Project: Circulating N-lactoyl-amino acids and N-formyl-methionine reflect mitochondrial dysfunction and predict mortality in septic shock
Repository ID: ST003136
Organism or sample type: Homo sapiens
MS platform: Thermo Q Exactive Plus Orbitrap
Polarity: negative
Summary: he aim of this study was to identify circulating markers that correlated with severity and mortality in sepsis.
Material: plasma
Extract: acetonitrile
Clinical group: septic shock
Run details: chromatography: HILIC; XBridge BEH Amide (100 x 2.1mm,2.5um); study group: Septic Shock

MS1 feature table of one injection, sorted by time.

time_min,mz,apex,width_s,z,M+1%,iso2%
5.17,153.092,6.4e5,8,-,-,-
5.17,219.064,5.7e5,6,-,-,-
5.17,159.077,5.2e5,6,-,-,-
5.17,377.146,4.6e5,5,-,-,-
5.17,156.027,3.6e5,13,-,-,-
5.17,119.031,3.2e5,9,-,-,-
5.17,121.033,1.6e5,12,-,-,-
5.17,91.059,1.4e5,9,-,-,-
5.17,243.049,1.2e5,6,-,-,-
5.17,226.083,1.1e5,9,-,-,-
5.18,225.062,1.1e6,13,-,-,-
5.18,97.030,1.1e6,14,-,-,-
5.18,183.070,1.0e6,12,-,-,-
5.18,115.040,9.7e5,13,-,-,-
5.18,104.035,9.6e5,12,-,-,-
5.18,271.067,9.5e5,13,-,-,-
5.18,244.094,8.4e5,12,-,-,-
5.18,112.017,7.7e5,12,-,-,-
5.18,148.052,7.5e5,12,-,-,-
5.18,567.317,7.5e5,6,1,29,-
5.18,310.097,7.3e5,5,-,-,-
5.18,107.035,6.7e5,12,-,-,-
5.18,76.040,6.2e5,12,-,-,-
5.18,364.137,6.2e5,13,-,-,-
5.18,102.046,5.6e5,12,-,-,-
5.18,120.057,5.0e5,7,-,-,-
5.18,231.082,4.3e5,13,-,-,-
5.18,81.035,4.1e5,12,-,-,-
5.18,94.039,3.6e5,10,-,-,-
5.18,321.080,3.3e5,15,-,-,-
5.18,207.051,2.7e5,13,-,-,-
5.18,152.056,2.6e5,10,-,-,-
5.18,120.045,2.6e5,9,-,-,-
5.18,227.079,2.5e5,12,-,-,-
5.18,104.062,2.5e5,9,-,-,-
5.18,267.079,2.2e5,12,-,-,-
5.18,370.156,2.2e5,10,-,-,-
5.18,86.052,2.0e5,10,-,-,-
5.18,559.209,1.7e5,13,-,-,-
5.18,86.001,1.7e5,10,-,-,-
5.18,119.078,1.6e5,9,-,-,-
5.20,368.049,1.1e6,5,1,26,-
5.20,153.017,7.4e5,13,-,-,-
5.20,122.045,7.2e5,9,-,-,-
5.20,91.004,6.3e5,12,-,-,-
5.20,89.028,6.3e5,5,-,-,-
5.20,171.041,5.2e5,5,-,-,-
5.20,434.021,5.1e5,5,-,-,-
5.20,553.189,4.9e5,14,-,-,-
5.20,439.161,4.8e5,7,-,-,-
5.20,261.059,4.4e5,14,-,-,-
5.20,233.078,3.8e5,5,-,-,-
5.20,313.068,3.6e5,5,-,-,-
5.20,156.050,3.2e5,9,-,-,-
5.20,283.064,3.1e5,6,-,-,-
5.20,201.038,2.8e5,10,-,-,-
5.20,282.084,2.8e5,10,-,-,-
5.20,111.009,2.7e5,20,-,-,-
5.20,204.051,2.7e5,8,-,-,-
5.20,169.070,2.4e5,12,-,-,-
5.20,173.082,2.3e5,5,-,-,-
5.20,546.172,2.2e5,15,-,-,-
5.20,126.019,1.8e5,8,-,-,-
5.20,327.101,1.8e5,14,-,-,-
5.20,256.050,1.4e5,9,-,-,-
5.22,215.067,1.1e6,5,-,-,-
5.22,211.061,9.7e5,3,-,-,-
5.22,282.119,8.0e5,5,-,-,-
5.22,495.224,7.0e5,5,-,-,-
5.22,117.032,4.6e5,13,-,-,-
5.22,451.150,3.4e5,5,-,-,-
5.22,135.049,3.1e5,5,-,-,-
5.22,204.088,2.9e5,5,-,-,-
5.22,127.001,2.9e5,16,-,-,-
5.22,288.140,2.8e5,5,-,-,-
5.22,210.034,1.9e5,19,-,-,-
5.22,303.113,1.9e5,12,-,-,-
5.22,135.007,1.8e5,9,-,-,-
5.24,162.041,8.6e5,5,-,-,-
5.24,400.112,6.7e5,5,-,-,-
5.24,281.108,4.4e5,3,-,-,-
5.24,125.018,2.5e5,5,-,-,-
5.24,176.056,2.4e5,7,-,-,-
5.24,193.072,1.9e5,10,-,-,-
5.24,265.093,1.4e5,6,-,-,-
5.26,159.041,9.6e5,5,-,-,-
5.26,319.067,8.6e5,5,-,-,-
5.26,189.003,6.7e5,7,-,-,-
5.26,275.054,3.2e5,5,-,-,-
5.26,258.987,3.1e5,5,-,-,-
5.26,230.103,2.9e5,6,-,-,-
5.26,117.929,1.9e5,17,-,-,-
5.26,114.934,1.0e5,10,-,-,-
5.26,242.078,9.2e4,8,-,-,-
5.28,385.089,1.1e6,5,-,-,-
5.28,207.956,1.1e6,5,-,-,-
5.28,245.043,9.7e5,3,-,-,-
5.28,378.073,9.5e5,5,-,-,-
5.28,278.124,7.5e5,5,-,-,-
5.28,96.021,7.4e5,5,-,-,-
5.28,547.042,6.1e5,5,-,-,-
5.28,183.029,4.2e5,6,-,-,-
5.28,343.053,4.0e5,5,-,-,-
5.28,199.969,3.9e5,7,-,-,-
5.28,225.088,3.3e5,8,-,-,-
5.28,365.073,3.1e5,5,-,-,-
5.28,411.095,2.4e5,6,-,-,-
5.28,174.041,2.1e5,21,-,-,-
5.28,88.988,1.7e5,12,-,-,-
5.28,372.043,1.7e5,5,-,-,-
5.28,129.056,1.3e5,22,-,-,-
5.28,112.999,1.1e5,6,-,-,-
5.28,199.007,1.0e5,6,-,-,-
5.28,87.020,9.1e4,8,-,-,-
5.28,157.051,9.0e4,5,-,-,-
5.28,243.146,7.5e4,7,-,-,-
5.30,154.966,1.2e6,5,-,-,-
5.30,187.098,4.4e5,6,-,-,-
5.30,200.986,4.2e5,5,-,-,-
5.30,278.981,4.1e5,5,-,-,-
5.30,83.764,2.4e5,5,-,-,-
5.30,96.960,2.1e5,5,-,-,-
5.30,285.002,1.7e5,5,-,-,-
5.30,181.001,1.5e5,8,-,-,-
5.30,266.070,1.4e5,5,-,-,-
5.30,97.005,7.9e4,5,-,-,-
5.32,101.061,9.6e5,17,1,7,-
5.32,211.028,8.7e5,9,-,-,-
5.32,324.050,8.4e5,4,-,-,-
5.32,266.946,7.2e5,5,-,-,-
5.32,209.067,6.1e5,5,-,-,-
5.32,328.103,3.5e5,6,-,-,-
5.32,386.060,2.9e5,6,-,-,-
5.32,361.064,2.3e5,5,-,-,-
5.32,161.009,1.2e5,8,-,-,-
5.32,122.025,6.0e4,8,-,-,-
5.34,373.005,1.2e6,4,-,-,-
5.34,193.035,3.3e5,23,-,-,-
5.34,293.114,2.0e5,5,-,-,-
5.34,96.009,1.7e5,73,-,-,-
5.34,253.093,1.1e5,7,-,-,-
5.34,264.055,8.4e4,6,-,-,-
5.34,134.036,5.2e4,8,-,-,-
5.36,321.113,9.3e5,5,-,-,-
5.36,359.099,4.7e5,5,-,-,-
5.36,195.051,3.1e5,5,-,-,-
5.36,264.998,3.1e5,7,-,-,-
5.36,330.113,2.1e5,5,-,-,-
5.36,204.977,1.4e5,5,-,-,-
5.36,160.062,1.4e5,4,-,-,-
5.38,185.082,5.0e5,6,-,-,-
5.38,146.025,7.3e4,13,-,-,-
5.38,145.051,5.2e4,5,-,-,-
5.40,181.072,8.2e5,6,-,-,-
5.40,141.067,4.4e5,5,-,-,-
5.40,247.023,3.5e5,5,-,-,-
5.40,269.088,3.5e5,5,-,-,-
5.40,400.112,2.3e5,6,-,-,-
5.40,441.051,1.0e5,7,-,-,-
5.40,375.009,1.0e5,13,-,-,-
5.40,283.053,9.0e4,6,-,-,-
5.40,244.113,8.6e4,8,-,-,-
5.40,230.078,6.6e4,12,-,-,-
5.40,110.025,5.5e4,8,-,-,-
5.42,187.001,7.0e5,16,-,-,-
5.42,200.033,6.6e5,5,-,-,-
5.42,233.007,4.5e5,6,-,-,-
5.42,343.074,4.3e5,6,-,-,-
5.42,435.031,2.3e5,7,-,-,-
5.42,168.991,1.9e5,7,-,-,-
5.42,217.012,1.9e5,7,-,-,-
5.44,156.982,9.6e5,14,-,-,-
5.44,238.994,4.8e5,12,-,-,-
5.44,156.962,4.1e5,7,-,-,-
5.44,201.017,2.7e5,15,-,-,-
5.44,190.011,2.6e5,10,-,-,-
5.44,127.051,9.2e4,5,-,-,-
5.44,214.049,9.0e4,5,-,-,-
5.44,113.036,5.7e4,11,-,-,-
5.44,646.801,5.0e4,6,-,-,-
5.46,392.880,1.0e6,17,-,-,-
5.46,588.834,8.5e5,13,1,12,47
5.46,336.971,7.6e5,9,1,10,11
5.46,490.857,5.9e5,16,-,-,-
5.46,191.056,5.0e5,5,-,-,-
5.46,338.929,4.2e5,13,-,-,-
5.46,434.948,4.1e5,9,1,13,22
5.46,132.946,3.9e5,15,-,-,-
5.46,354.925,3.9e5,14,-,-,-
5.46,160.993,3.3e5,13,-,-,-
5.46,842.830,3.2e5,8,-,-,-
5.46,436.906,3.1e5,7,-,-,-
5.46,277.033,2.9e5,11,-,-,-
5.46,143.970,2.8e5,9,-,-,-
5.46,240.952,2.1e5,7,-,-,-
5.46,289.033,2.0e5,5,-,-,-
5.46,532.925,1.8e5,9,-,-,-
5.46,606.863,1.6e5,14,-,-,-
5.46,650.877,1.6e5,9,-,-,-
5.46,258.964,1.6e5,12,-,-,-
